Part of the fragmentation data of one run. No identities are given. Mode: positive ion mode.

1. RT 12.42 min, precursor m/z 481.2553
481.2617 100
479.2816 6
478.6825 6
443.2941 5
441.2939 32
441.1266 6
439.2272 6
413.2957 6
413.1824 7
378.3062 10
357.1506 7
349.1785 7
339.2886 6
331.1610 7
307.1844 7
291.2295 6
265.9651 7
227.1169 7
194.9845 5
177.1678 6
149.9915 6
131.0705 7

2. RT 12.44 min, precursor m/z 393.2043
393.2098 100
391.2209 5
391.1879 12
390.2814 4
375.1977 4
362.1813 5
356.1253 5
351.1898 7
337.1813 5
330.2062 4
285.0894 4
259.0505 5
257.0879 5
254.1642 4
228.1500 6
224.9574 5
184.9996 5
158.9606 4
151.1441 5

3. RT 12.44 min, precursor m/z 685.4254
685.4323 72
683.5458 10
683.4344 100
682.4332 6
682.1266 8
682.0851 7
644.3865 6
643.3876 19
631.7233 6
614.3342 6
598.4800 6
562.4625 6
550.2693 8
549.4814 7
547.4701 9
440.2042 7
419.2234 6
260.7249 6
257.0911 6
232.0981 7
186.8391 6
122.0994 7

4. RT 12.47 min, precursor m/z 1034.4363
966.4586 15
900.4757 10
898.4701 45
891.3430 8
863.5019 15
765.4468 9
764.4942 13
763.4979 59
762.5087 100
531.5213 14
530.5237 37
505.6123 10
399.2758 8
376.2587 9
315.2304 8
293.8814 10
286.9641 13
268.9596 10
259.1052 10
226.9462 11
148.0559 11
145.9354 8

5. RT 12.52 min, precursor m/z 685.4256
683.5456 19
683.4333 100
671.4180 6
662.0927 8
645.3972 6
643.3942 12
629.0916 9
616.3111 7
549.4855 15
548.4933 8
547.4621 9
464.1427 7
443.3835 7
397.2509 7
341.0255 6
311.3074 8
303.1152 7
265.9660 7
231.0569 7
227.1236 7
145.9619 7
76.9874 7

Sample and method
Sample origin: Pseudomonas
MS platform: maXis
Study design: Pseudomonas isolates from human cystic fibrosis lungs were cultured and extracted with ethyl acetate or methanol for metabolomics. Controls are solvent or medium blanks. The design compares extraction solvents across isolates.
Preparation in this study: Bacterial cultures extracted with ethyl acetate or methanol; LC-MS on a maXis qTOF.
Sample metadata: extract: ethyl acetate
Project: Pseudomonas Isolates HumanLung CF
Repository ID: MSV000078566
